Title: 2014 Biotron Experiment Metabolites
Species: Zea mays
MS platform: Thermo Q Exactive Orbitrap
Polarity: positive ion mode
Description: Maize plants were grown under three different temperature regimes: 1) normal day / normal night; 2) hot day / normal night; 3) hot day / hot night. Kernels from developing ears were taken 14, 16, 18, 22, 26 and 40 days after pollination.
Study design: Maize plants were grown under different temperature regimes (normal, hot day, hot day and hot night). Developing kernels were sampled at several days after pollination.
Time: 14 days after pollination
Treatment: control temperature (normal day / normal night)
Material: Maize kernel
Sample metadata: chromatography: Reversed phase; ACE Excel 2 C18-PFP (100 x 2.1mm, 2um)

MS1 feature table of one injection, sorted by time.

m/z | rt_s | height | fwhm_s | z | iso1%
73.532 | 571 | 1.5e5 | 3 | - | -
83.518 | 571 | 1.4e5 | 3 | - | -
70.013 | 571 | 3.5e5 | 4 | - | -
211.169 | 571 | 2.1e5 | 5 | 1 | 19
252.165 | 572 | 1.2e5 | 5 | - | -
151.023 | 572 | 1.1e5 | 145 | - | -
123.551 | 572 | 1.0e5 | 20 | - | -
82.023 | 573 | 4.4e5 | 4 | - | -
102.007 | 573 | 3.2e5 | 7 | - | -
99.015 | 573 | 1.5e5 | 21 | - | -
213.110 | 574 | 7.0e5 | 9 | 1 | 10
83.518 | 574 | 1.2e5 | 1 | - | -
216.160 | 575 | 1.8e5 | 4 | - | -
104.532 | 575 | 1.7e5 | 187 | - | -
91.025 | 575 | 9.7e4 | 3 | - | -
73.532 | 576 | 1.8e5 | 5 | - | -
83.518 | 576 | 1.4e5 | 1 | - | -
198.149 | 576 | 1.1e5 | 5 | - | -
212.586 | 576 | 1.8e6 | 4 | 2 | 21
195.138 | 576 | 1.6e6 | 4 | 1 | 11
362.217 | 576 | 6.8e5 | 4 | 1 | 21
367.173 | 576 | 6.2e5 | 4 | 1 | 18
135.117 | 576 | 3.8e5 | 4 | 1 | 9
228.063 | 576 | 2.6e5 | 5 | 1 | 16
102.056 | 576 | 1.3e5 | 13 | - | -
102.012 | 576 | 1.2e5 | 4 | - | -
429.143 | 576 | 1.1e5 | 4 | - | -
177.128 | 576 | 1.0e5 | 5 | - | -
163.544 | 576 | 1.1e5 | 4 | - | -
206.082 | 577 | 4.3e5 | 5 | 1 | 11
102.533 | 577 | 8.9e5 | 268 | - | -
89.507 | 578 | 1.1e6 | 2 | - | -
70.013 | 578 | 3.0e5 | 2 | - | -
83.518 | 578 | 1.5e5 | 2 | - | -
102.062 | 578 | 3.1e5 | 10 | - | -
99.015 | 578 | 1.4e5 | 5 | - | -
102.024 | 578 | 3.1e5 | 2 | - | -
73.532 | 579 | 1.6e5 | 3 | - | -
102.023 | 580 | 2.9e5 | 4 | - | -
123.055 | 580 | 1.1e5 | 41 | - | -
83.518 | 581 | 1.5e5 | 3 | - | -
89.507 | 581 | 1.1e6 | 3 | - | -
82.023 | 581 | 4.6e5 | 28 | - | -
102.013 | 581 | 1.6e5 | 15 | - | -
99.014 | 581 | 1.4e5 | 5 | - | -
112.520 | 581 | 1.0e5 | 2 | - | -
99.056 | 582 | 7.1e5 | 28 | - | -
70.013 | 582 | 3.3e5 | 3 | - | -
73.532 | 582 | 1.7e5 | 1 | - | -
91.028 | 582 | 5.3e5 | 9 | - | -
102.056 | 582 | 1.5e5 | 4 | - | -
102.013 | 584 | 1.6e5 | 16 | - | -
83.518 | 584 | 1.5e5 | 5 | - | -
102.023 | 585 | 2.4e5 | 3 | - | -
89.507 | 585 | 1.2e6 | 3 | - | -
70.013 | 585 | 3.1e5 | 2 | - | -
102.006 | 586 | 2.0e5 | 3 | - | -
102.046 | 586 | 2.7e5 | 13 | - | -
70.013 | 587 | 2.7e5 | 1 | - | -
103.038 | 587 | 2.4e5 | 242 | - | -
89.507 | 587 | 1.1e6 | 2 | - | -
73.532 | 588 | 1.6e5 | 8 | - | -
220.131 | 588 | 3.9e5 | 5 | 1 | 15
102.061 | 588 | 2.3e5 | 5 | - | -
198.149 | 588 | 2.0e5 | 4 | 1 | 12
102.061 | 589 | 3.2e5 | 8 | - | -
102.012 | 589 | 1.1e5 | 3 | - | -
70.013 | 589 | 3.3e5 | 2 | - | -
83.518 | 590 | 1.2e5 | 2 | - | -
89.507 | 590 | 1.1e6 | 4 | - | -
147.062 | 591 | 5.5e5 | 14 | - | -
411.082 | 591 | 9.9e4 | 5 | 1 | 27
91.028 | 592 | 5.3e5 | 3 | - | -
167.576 | 592 | 3.4e5 | 15 | - | -
70.013 | 593 | 2.8e5 | 2 | - | -
149.060 | 593 | 1.4e5 | 5 | - | -
233.079 | 593 | 7.2e5 | 4 | 1 | 13
167.118 | 593 | 2.1e5 | 6 | 1 | 6
211.097 | 593 | 1.2e5 | 4 | - | -
99.056 | 594 | 7.2e5 | 23 | - | -
102.056 | 594 | 1.4e5 | 9 | - | -
83.518 | 594 | 1.2e5 | 2 | - | -
91.028 | 594 | 5.4e5 | 2 | - | -
123.551 | 594 | 1.1e5 | 17 | - | -
312.217 | 594 | 9.8e4 | 4 | - | -
89.507 | 595 | 1.1e6 | 3 | - | -
70.013 | 595 | 3.2e5 | 5 | - | -
73.532 | 595 | 1.4e5 | 3 | - | -
99.014 | 595 | 1.1e5 | 6 | - | -
83.518 | 595 | 1.5e5 | 2 | - | -
89.507 | 597 | 1.1e6 | 1 | - | -
112.520 | 597 | 1.1e5 | 7 | - | -
176.071 | 598 | 1.3e6 | 5 | 1 | 10
102.006 | 598 | 2.1e5 | 3 | - | -
130.065 | 598 | 1.4e5 | 5 | - | -
162.068 | 598 | 1.0e5 | 4 | - | -
102.062 | 599 | 2.9e5 | 7 | - | -
102.007 | 600 | 3.1e5 | 11 | - | -
73.532 | 600 | 1.5e5 | 4 | - | -
83.518 | 600 | 1.4e5 | 3 | - | -
